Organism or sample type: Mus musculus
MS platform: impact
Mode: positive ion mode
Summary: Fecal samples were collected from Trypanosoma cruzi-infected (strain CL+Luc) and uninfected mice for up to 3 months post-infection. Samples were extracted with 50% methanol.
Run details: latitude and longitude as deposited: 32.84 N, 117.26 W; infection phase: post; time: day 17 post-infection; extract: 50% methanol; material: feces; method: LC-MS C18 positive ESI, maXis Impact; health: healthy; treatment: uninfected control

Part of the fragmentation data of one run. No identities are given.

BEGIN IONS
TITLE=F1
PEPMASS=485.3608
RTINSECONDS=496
483.3794 13
485.3598 100
END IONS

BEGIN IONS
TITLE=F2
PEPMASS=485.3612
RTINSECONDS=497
483.3800 30
485.3591 100
END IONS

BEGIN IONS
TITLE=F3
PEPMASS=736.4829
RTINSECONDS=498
87.0494 3
99.0839 2
103.0453 2
115.0800 1
117.0952 7
131.0721 1
137.1134 1
157.1088 3
175.1378 4
186.1282 3
223.1301 1
233.1775 3
249.1381 1
291.2180 1
313.2014 2
331.2103 2
347.1692 2
371.2442 1
389.2536 5
405.2091 1
447.2908 3
463.2532 2
505.3344 2
521.2922 2
525.3622 1
579.3398 2
637.3839 3
638.3760 1
695.4232 4
696.4224 1
700.4789 1
719.4846 1
733.1373 1
733.4694 1
734.9785 1
736.4801 100
END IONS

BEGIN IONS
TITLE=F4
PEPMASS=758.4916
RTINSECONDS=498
99.0868 2
101.1004 1
108.0915 1
115.0805 1
117.0956 9
157.1070 6
158.0783 2
175.1367 7
186.1274 4
215.1474 2
233.1788 4
234.1809 2
244.1688 1
273.1899 1
313.2016 3
331.2100 2
333.1541 2
389.2541 5
391.1967 2
447.2950 2
449.2356 2
487.3333 1
505.3300 2
507.2791 2
565.3233 1
623.3652 3
681.3959 2
739.4393 3
756.4976 1
758.4929 100
END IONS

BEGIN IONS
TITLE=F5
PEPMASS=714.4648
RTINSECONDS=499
81.0364 1
87.0493 1
99.0862 2
103.0411 1
115.0809 1
117.0949 7
131.0765 1
147.0712 1
157.1066 3
157.1268 3
175.1374 4
186.1286 3
205.1083 1
215.1501 2
233.1763 3
306.2818 1
313.1994 2
331.2105 2
361.1835 1
371.2394 1
389.2542 2
419.2248 3
447.2974 2
477.2705 2
505.3376 2
535.3098 2
563.3780 2
593.3585 2
621.4218 1
651.3970 3
652.4066 1
685.4550 1
685.9566 1
709.4294 3
711.4512 1
714.4658 100
END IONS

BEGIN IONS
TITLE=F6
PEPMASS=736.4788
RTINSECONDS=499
87.0493 1
99.0861 3
103.0437 3
108.0909 2
115.0798 1
117.0951 7
131.0742 2
133.0892 2
157.1279 4
175.1371 5
176.1412 1
186.1294 2
215.1500 1
233.1788 3
244.1675 1
249.1381 1
291.2179 1
313.1988 1
331.2092 1
347.1716 2
371.2359 1
389.2483 1
390.2551 1
405.2096 2
447.2927 3
463.2541 2
505.3323 2
521.2940 3
563.3759 1
579.3408 2
637.3701 2
638.3780 2
695.4173 3
696.4203 2
707.4793 1
736.4797 100
END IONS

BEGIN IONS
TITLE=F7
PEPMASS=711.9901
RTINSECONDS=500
87.0516 23
99.0868 15
103.0435 37
115.0805 21
117.0954 100
147.0694 30
157.1069 50
157.1259 45
158.1316 12
175.1365 73
186.1264 26
201.1152 12
233.1763 27
255.1602 14
263.1490 13
291.2171 19
313.2030 18
331.2102 19
361.1845 28
371.2389 12
389.2484 22
419.2254 37
447.2971 35
477.2639 29
505.3333 23
535.3141 39
536.3146 13
593.3484 31
651.3968 37
685.9643 13
708.4878 42
708.9724 20
709.4406 45
710.4230 25
END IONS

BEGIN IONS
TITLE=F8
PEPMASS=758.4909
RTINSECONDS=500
81.0367 1
87.0504 2
99.0869 2
115.0786 3
117.0966 7
131.0757 2
133.0876 2
157.1277 3
158.0790 2
175.1373 4
186.1277 4
187.0970 2
233.1785 2
291.2194 1
313.2045 2
331.2111 2
333.1555 2
341.2224 1
371.2397 1
389.2502 3
391.1924 2
447.2929 4
449.2344 2
479.2877 1
487.3162 1
505.3341 2
565.3125 3
623.3676 3
624.3553 1
653.4016 1
681.3972 3
729.4882 3
739.4437 5
740.4459 2
756.5154 1
758.4934 100
END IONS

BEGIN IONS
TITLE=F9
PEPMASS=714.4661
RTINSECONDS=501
99.0857 2
103.0431 2
115.0792 1
117.0954 7
147.0684 1
157.1096 2
172.0953 1
175.1378 4
177.1204 1
186.1268 4
205.1146 1
215.1512 2
233.1778 3
255.1578 1
313.1996 3
331.2096 1
361.1857 2
371.2462 1
389.2507 3
419.2266 2
429.2819 1
447.2995 2
477.2674 3
505.3322 1
535.3063 3
536.3147 1
563.3795 1
593.3480 2
594.3514 1
651.3918 3
685.4627 1
685.9551 1
709.4341 3
710.4490 1
711.4454 1
714.4644 100
END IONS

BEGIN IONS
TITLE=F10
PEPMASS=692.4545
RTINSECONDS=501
81.0357 1
99.0878 1
103.0438 2
115.0803 1
117.0958 4
133.0889 1
157.1085 2
157.1263 2
175.1359 4
186.1295 2
215.1496 1
233.1774 2
313.1979 1
317.1612 1
331.2068 1
371.2422 1
375.2025 2
389.2499 2
433.2418 4
434.2405 1
447.2962 3
491.2848 3
505.3346 1
549.3201 2
607.3648 3
630.4258 1
634.7442 1
663.4544 2
665.4114 3
666.4168 1
667.4243 1
689.4426 1
690.4412 1
692.4528 100
END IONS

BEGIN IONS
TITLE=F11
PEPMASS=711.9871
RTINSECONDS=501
87.0503 23
99.0852 35
103.0442 29
108.0931 16
115.0803 26
117.0953 100
133.0900 17
157.1076 16
157.1265 22
175.1370 61
177.1210 17
186.1279 37
205.1134 20
233.1793 40
255.1576 13
291.2232 13
313.2051 18
361.1878 17
389.2527 38
419.2213 30
447.2950 21
477.2683 24
505.3482 13
535.3071 25
563.3816 16
593.3469 27
651.3966 38
685.4634 15
707.9946 13
708.4733 58
708.7930 20
708.9901 24
709.1257 36
709.4511 55
709.8043 19
710.4443 13
END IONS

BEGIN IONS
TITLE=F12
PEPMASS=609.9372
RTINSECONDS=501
89.0651 20
108.0898 16
117.0966 63
118.0991 25
133.0909 20
157.1059 27
157.1260 28
175.1351 100
186.1285 36
233.1759 53
273.1701 17
313.2046 73
331.2167 38
389.2570 85
405.2381 18
429.2880 22
447.2957 87
505.3322 85
506.3336 25
563.3830 47
583.3237 19
606.3827 46
606.7130 45
END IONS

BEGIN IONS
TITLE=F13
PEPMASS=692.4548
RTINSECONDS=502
81.0382 1
87.0488 2
99.0860 2
103.0434 3
115.0821 1
117.0958 8
133.0930 2
157.1275 2
161.0840 1
175.1367 3
186.1286 2
215.1472 1
233.1790 3
255.1633 1
313.2032 3
331.2134 1
371.2440 1
375.2071 2
389.2540 2
433.2411 2
434.2530 1
447.2990 2
448.2997 1
491.2967 2
505.3329 2
549.3246 2
563.3813 1
607.3692 3
630.4125 1
635.0880 1
663.4504 2
663.9498 1
665.4094 3
666.4160 1
689.4328 1
692.4529 100
END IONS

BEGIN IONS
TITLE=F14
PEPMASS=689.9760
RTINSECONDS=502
81.0364 22
87.0499 23
103.0439 30
115.0798 29
117.0950 100
133.0905 20
157.1106 19
157.1278 37
175.1360 99
179.1023 24
186.1277 29
197.1166 17
233.1781 40
291.2169 20
313.2013 29
331.2106 20
375.1928 20
389.2490 45
433.2434 49
447.2927 47
491.2904 33
505.3329 18
549.3267 41
607.3668 28
630.7485 17
635.4261 17
663.4543 24
665.4131 33
679.4564 16
686.4636 50
686.9482 27
END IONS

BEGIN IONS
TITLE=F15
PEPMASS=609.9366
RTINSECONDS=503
81.0375 21
87.0515 24
89.0644 17
108.0908 19
115.0782 18
117.0949 80
133.0908 29
149.1364 18
157.1073 18
157.1287 23
175.1386 70
215.1512 23
233.1777 38
313.2031 99
331.2139 21
332.2135 17
367.2661 18
369.3537 61
370.3589 36
371.2426 17
389.2574 100
390.2522 36
429.2817 26
447.2916 83
448.3056 32
487.3224 24
505.3327 69
525.2820 22
563.3764 47
564.3812 18
606.3879 32
606.7194 58
606.8969 81
607.0533 44
607.4067 40
608.3334 17
END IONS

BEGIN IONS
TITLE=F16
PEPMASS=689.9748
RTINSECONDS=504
87.0496 13
99.0849 15
103.0472 18
108.0910 20
115.0795 26
117.0955 70
133.0897 21
157.1081 16
157.1274 19
161.0862 16
175.1369 60
233.1781 45
317.1560 15
331.2057 16
375.2011 30
389.2178 12
433.2390 36
447.2556 12
447.2881 12
491.2820 19
505.3414 20
549.3229 34
551.3516 13
607.3589 14
630.0757 19
634.7587 14
635.0925 13
635.4156 23
663.4590 15
663.9553 14
665.4232 21
685.9695 22
686.4596 100
686.9744 56
687.4792 21
688.4738 18
END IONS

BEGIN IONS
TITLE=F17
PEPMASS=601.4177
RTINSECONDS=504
99.0847 23
115.0800 42
117.0955 100
133.0900 44
144.0815 29
175.1385 44
177.1176 26
233.1767 55
313.1955 29
331.2131 56
371.2349 25
389.2513 78
390.2617 29
426.2567 21
429.2867 30
447.2950 72
505.3382 100
506.3341 31
513.3154 29
539.2941 37
563.3742 51
564.3839 27
597.3422 37
598.3589 29
599.0255 28
599.3723 24
599.6894 29
END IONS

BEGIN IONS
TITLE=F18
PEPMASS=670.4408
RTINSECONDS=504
81.0357 2
87.0496 2
99.0853 2
115.0798 1
117.0601 2
117.0956 5
157.1089 2
175.0995 2
175.1379 6
186.1267 2
233.1795 3
255.1626 2
331.1734 2
331.2138 2
371.2403 1
389.2244 3
389.2531 3
447.2592 3
447.2921 3
505.2971 3
545.3693 1
563.3448 2
564.3735 1
615.4143 2
621.3793 2
634.4231 1
637.4257 1
641.4334 1
641.9280 2
642.4362 2
668.0769 1
670.4388 100
END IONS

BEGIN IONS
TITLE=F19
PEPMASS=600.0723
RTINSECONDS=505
89.0647 29
115.0797 21
117.0966 100
131.0736 21
133.0907 42
157.1286 33
175.1371 77
177.1167 20
233.1813 23
255.1584 24
313.2024 34
331.2122 43
371.2411 32
389.2510 51
390.2555 19
397.2325 25
447.2901 76
448.2969 24
481.2607 23
484.2975 21
505.3399 73
513.3184 27
539.3053 26
543.3366 21
563.3726 26
597.3405 28
598.3459 19
END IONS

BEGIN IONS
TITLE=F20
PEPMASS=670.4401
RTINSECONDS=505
87.0494 2
99.0840 1
108.0892 1
115.0798 3
117.0579 2
117.0948 7
118.0976 1
133.0929 1
157.1086 2
175.1007 2
175.1357 6
186.1249 3
233.1787 2
255.1618 2
313.1664 1
313.2014 1
331.1747 1
331.2070 2
371.2068 1
389.2161 2
389.2565 3
447.2611 3
477.3068 1
487.3215 1
505.2957 2
505.3329 3
563.3404 2
610.0739 2
621.3793 3
622.3890 1
641.4369 4
641.9458 5
642.4348 1
670.4398 100
END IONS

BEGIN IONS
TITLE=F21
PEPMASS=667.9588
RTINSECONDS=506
87.0489 22
99.0859 22
108.0902 22
115.0807 26
117.0594 15
117.0956 50
133.0900 12
157.1255 27
175.1364 55
186.1275 18
233.1760 30
313.1974 16
331.2185 18
389.2214 27
389.2506 35
390.2199 17
429.2850 25
447.2567 27
487.3329 13
505.3017 25
505.3380 27
506.3399 12
563.3651 35
605.7312 14
621.3951 25
622.3804 15
641.4285 26
641.9321 16
642.4386 16
664.4467 25
664.7634 99
664.9382 16
665.0997 100
665.4291 76
665.7657 21
666.0987 19
END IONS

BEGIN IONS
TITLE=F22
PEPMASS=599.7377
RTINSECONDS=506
89.0651 20
115.0817 20
117.0961 100
133.0896 42
157.1260 20
175.1364 65
188.1067 20
233.1747 41
255.1592 18
313.2047 29
331.2158 28
371.2382 26
387.2290 24
389.2558 52
429.2849 28
447.2908 77
455.2739 23
455.7759 28
481.2713 32
484.2975 18
505.3371 46
506.3563 19
513.8203 40
563.3813 26
572.3730 17
596.7076 26
597.3475 38
END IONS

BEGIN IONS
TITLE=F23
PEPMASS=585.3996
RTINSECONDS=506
99.0841 23
117.0963 81
133.0880 48
175.1358 34
177.1177 28
313.2059 42
331.2124 46
389.2518 100
390.2575 31
429.2702 23
437.2404 47
447.2959 59
448.2968 23
462.2916 25
491.3192 24
492.3117 23
495.2760 39
505.3362 41
506.3268 25
549.3542 37
553.3224 37
563.3711 26
582.3850 55
583.3827 61
583.8891 24
END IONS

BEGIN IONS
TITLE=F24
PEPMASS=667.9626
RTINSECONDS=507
99.0861 13
108.0909 10
115.0798 11
117.0592 14
117.0968 26
133.0919 7
157.1087 11
157.1276 14
175.1357 21
233.1732 13
255.1606 12
313.2028 13
331.1775 10
331.2110 12
389.2209 22
389.2509 17
447.2647 27
448.2633 7
505.3045 13
505.3295 14
563.3451 21
564.3464 9
605.7514 7
610.0815 7
610.4146 11
621.3972 14
641.4393 30
641.9383 9
664.4493 23
664.7631 89
664.9789 10
665.1018 100
665.4340 47
665.7698 22
666.1011 8
END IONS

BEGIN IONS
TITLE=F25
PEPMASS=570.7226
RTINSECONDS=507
87.0479 27
99.0861 24
117.0949 100
133.0928 35
175.1380 65
186.1276 25
233.1745 44
331.2105 53
382.2350 38
389.2525 81
393.2077 35
440.2679 36
447.2936 72
451.2502 28
460.8079 24
469.2907 24
498.8197 25
505.3391 66
509.2940 41
563.3707 25
564.3853 25
567.3338 30
END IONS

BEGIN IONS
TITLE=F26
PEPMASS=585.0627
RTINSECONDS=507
89.0635 26
115.0815 30
117.0958 86
133.0898 42
175.1360 66
233.1739 29
331.2050 42
332.2124 34
371.2375 25
375.2168 25
389.2572 100
404.2415 33
437.2347 29
447.3005 74
448.3067 28
462.2802 30
462.7831 24
505.3385 36
553.3138 84
563.3748 31
582.3873 32
583.3973 38
END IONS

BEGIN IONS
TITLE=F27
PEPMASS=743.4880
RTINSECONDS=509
81.0368 2
87.0494 3
99.0860 2
103.0448 2
115.0807 2
117.0956 8
133.0904 1
157.1064 2
157.1263 3
175.1356 5
186.1293 2
233.1781 5
255.1565 2
291.2180 1
313.2008 2
331.2147 3
361.1877 2
371.2387 2
389.2577 4
419.2355 3
429.2770 1
447.2964 4
448.2953 1
477.2676 3
496.3315 1
505.3345 2
535.3058 4
563.3862 2
593.3495 4
621.4182 2
651.3976 4
709.4349 4
710.4448 2
737.5027 1
743.4871 100
END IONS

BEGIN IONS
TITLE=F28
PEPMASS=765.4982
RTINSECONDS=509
81.0375 3
87.0487 1
99.0861 3
103.0439 3
108.0909 1
115.0780 2
117.0955 9
133.0918 1
137.1126 1
157.1059 3
157.1243 3
175.1363 6
186.1259 3
233.1784 3
244.1715 1
252.1463 1
313.2023 2
331.2119 2
347.1732 2
389.2505 3
405.2141 3
445.2753 2
447.2946 5
463.2491 2
505.3345 3
521.2970 2
563.3677 2
579.3369 2
621.4182 1
637.3753 4
679.4556 1
695.4170 3
737.4989 1
753.4584 4
754.4671 2
765.5012 100
END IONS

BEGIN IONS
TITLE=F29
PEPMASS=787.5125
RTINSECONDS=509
81.0369 1
87.0496 3
99.0856 2
103.0429 2
108.0912 2
115.0775 2
117.0959 8
133.0896 2
157.1090 4
158.0785 3
175.1368 7
186.1287 6
187.0994 2
215.1507 2
233.1783 4
313.2018 3
331.2104 2
333.1537 2
371.2434 1
389.2549 5
391.1997 2
447.2993 5
449.2370 2
505.3321 2
507.2820 2
511.3362 2
525.3555 1
563.3787 2
565.3209 2
621.4227 1
623.3636 3
681.4022 3
682.4000 2
739.4453 3
740.4539 1
787.5139 100
END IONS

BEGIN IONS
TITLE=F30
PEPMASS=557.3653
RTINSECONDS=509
89.0644 6
117.0945 7
133.0924 6
175.1368 9
177.1183 8
207.0341 6
223.0658 43
224.0677 13
225.0471 27
226.0474 5
267.0005 8
281.0550 6
285.0129 20
286.0105 7
287.0114 8
299.0640 34
300.0651 15
301.0650 13
313.2027 5
331.2085 6
349.1950 7
355.0735 54
356.0740 19
357.0739 15
371.1025 10
373.0939 6
389.2555 15
407.2260 6
447.2877 12
505.3202 10
523.3165 5
557.3656 100
END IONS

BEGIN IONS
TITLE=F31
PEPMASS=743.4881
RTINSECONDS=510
81.0384 2
87.0514 1
99.0858 4
103.0436 3
108.0908 2
115.0798 1
117.0962 8
157.1073 2
157.1255 2
172.0952 2
175.1361 4
177.1205 1
186.1283 2
205.1154 1
215.1485 2
233.1799 4
244.1692 1
313.2003 2
331.2119 2
361.1829 2
371.2394 1
389.2505 3
419.2240 4
429.2793 1
447.2988 3
477.2673 3
505.3380 3
506.3412 1
535.3187 2
563.3777 2
593.3506 3
621.4137 1
651.3926 3
709.4354 3
737.5071 1
743.4880 100
END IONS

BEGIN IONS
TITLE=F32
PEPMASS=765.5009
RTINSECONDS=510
87.0493 2
99.0849 3
103.0441 2
115.0797 2
117.0952 10
157.1078 3
175.1367 6
186.1281 2
191.0965 1
194.1100 1
215.1486 2
233.1785 4
313.2039 2
331.2131 2
347.1650 1
371.2446 2
389.2563 4
390.2544 1
405.2082 3
447.2926 4
463.2516 3
464.2564 1
505.3367 3
506.3428 2
521.2958 3
563.3755 1
579.3400 3
621.4338 1
637.3807 3
638.3807 1
695.4199 4
696.4242 2
737.4957 1
753.4667 2
754.4767 2
765.5014 100
END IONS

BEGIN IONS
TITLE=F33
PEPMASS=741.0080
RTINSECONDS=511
87.0491 27
99.0854 22
103.0439 29
108.0924 13
115.0814 22
117.0948 77
133.0895 15
137.1105 16
157.1085 27
157.1267 47
175.1377 100
186.1282 20
205.1113 22
233.1783 33
291.2214 17
313.2061 17
331.2081 16
361.1841 28
389.2521 31
419.2277 35
438.2924 13
438.7969 17
447.2955 52
467.3121 18
477.2711 35
505.3320 33
535.3022 19
593.3515 18
651.3987 17
652.3942 20
679.4574 14
709.4394 25
714.4805 14
737.4947 44
737.9925 19
738.4895 17
END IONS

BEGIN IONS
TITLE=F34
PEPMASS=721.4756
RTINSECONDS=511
87.0485 1
99.0859 3
103.0444 3
108.0898 1
115.0800 3
117.0960 7
137.1125 1
157.1066 3
157.1264 2
161.0829 2
175.1372 5
186.1277 4
215.1474 1
233.1767 3
255.1580 1
313.2029 2
331.2130 2
371.2400 1
375.2047 2
389.2511 3
390.2568 1
433.2473 2
447.2950 3
491.2887 1
505.3349 2
549.3170 2
563.3813 1
607.3732 3
664.7635 1
665.4039 2
692.4731 1
692.9868 1
718.1238 1
718.4652 2
719.4698 1
721.4745 100
END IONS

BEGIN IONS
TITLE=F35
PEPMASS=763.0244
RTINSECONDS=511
87.0484 11
99.0833 12
103.0421 16
115.0809 29
117.0960 68
133.0905 15
157.1071 16
157.1271 14
175.1369 46
186.1297 18
233.1769 24
255.1603 9
291.2192 23
313.2025 11
331.2174 12
347.1693 9
371.2436 9
389.2494 26
405.2108 10
438.2850 9
447.2943 26
463.2591 16
505.3412 19
521.2992 12
563.3775 12
579.3350 15
637.3741 12
695.4171 16
737.4942 8
753.4619 29
754.4563 10
759.0054 22
759.5125 100
760.0114 46
760.1825 11
760.5167 24
END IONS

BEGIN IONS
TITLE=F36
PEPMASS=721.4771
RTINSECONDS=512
99.0855 3
101.1031 1
103.0430 3
108.0931 1
115.0784 1
117.0965 7
133.0906 2
157.1070 3
157.1271 3
161.0867 1
175.1382 4
179.1022 1
186.1290 4
233.1786 4
313.2032 2
331.2133 2
375.2007 3
389.2512 3
433.2448 2
447.2961 4
448.3080 1
491.2870 2
492.2906 1
505.3367 2
549.3251 3
563.3798 1
607.3686 3
665.4091 3
666.4109 1
679.4627 1
692.4771 1
692.9614 1
718.4633 3
719.1234 1
719.4890 1
721.4752 100
END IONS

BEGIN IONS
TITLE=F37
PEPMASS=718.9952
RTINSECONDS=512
103.0451 26
115.0813 17
117.0960 85
137.1111 22
157.1085 51
161.0848 24
175.1366 100
179.1019 24
186.1286 43
233.1770 33
255.1582 13
291.2197 18
313.1986 26
331.2203 13
357.1845 14
371.2464 23
375.2022 28
389.2535 45
433.2480 40
445.2823 19
447.3005 26
491.2830 42
505.3328 21
549.3271 35
563.3771 21
607.3723 46
621.4185 14
664.7710 12
665.4100 43
692.4631 25
693.4709 13
714.9991 16
715.4819 30
715.9772 26
END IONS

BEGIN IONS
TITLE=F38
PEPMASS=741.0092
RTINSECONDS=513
99.0848 23
103.0445 25
115.0793 26
117.0952 65
118.0992 20
147.0686 17
157.1093 32
157.1262 32
175.1373 73
186.1301 36
215.1484 23
233.1765 33
244.1674 16
331.2129 30
361.1907 20
371.2420 21
389.2518 43
419.2310 26
429.2866 17
447.2914 37
477.2647 31
487.3187 19
505.3355 36
535.3219 20
554.3777 16
563.3810 25
593.3536 24
621.4210 15
651.3962 36
679.4650 16
709.4390 32
736.9974 30
737.5054 100
737.9989 40
738.5013 20
739.4484 17
END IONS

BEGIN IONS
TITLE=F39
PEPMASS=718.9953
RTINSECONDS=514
87.0474 17
99.0852 41
103.0427 18
108.0913 23
115.0810 33
117.0955 100
137.1104 21
157.1061 24
157.1247 32
161.0846 18
175.1373 77
177.1162 16
186.1284 32
215.1733 15
233.1797 29
313.2041 23
331.2116 27
371.2444 24
375.2033 35
389.2528 21
433.2396 27
447.2967 36
491.2818 28
505.3410 32
549.3251 35
563.3837 18
607.3690 28
608.3702 20
664.4510 16
665.4097 33
666.4105 17
679.4536 18
692.4688 19
692.9706 17
715.4820 65
715.9811 21
END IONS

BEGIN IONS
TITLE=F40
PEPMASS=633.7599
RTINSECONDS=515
87.0495 22
99.0850 16
115.0788 22
117.0959 100
133.0907 27
175.1381 59
177.1150 13
233.1784 34
255.1600 19
313.2011 31
331.2110 23
371.2461 32
389.2552 75
390.2241 15
390.2590 16
419.2515 14
429.2841 15
447.2954 91
448.2997 20
477.2825 19
503.3251 12
505.3336 64
506.3395 23
545.3713 15
563.3778 54
564.3527 16
576.0494 15
621.4181 28
622.3881 16
630.3793 17
630.7418 15
631.0692 16
631.4089 20
END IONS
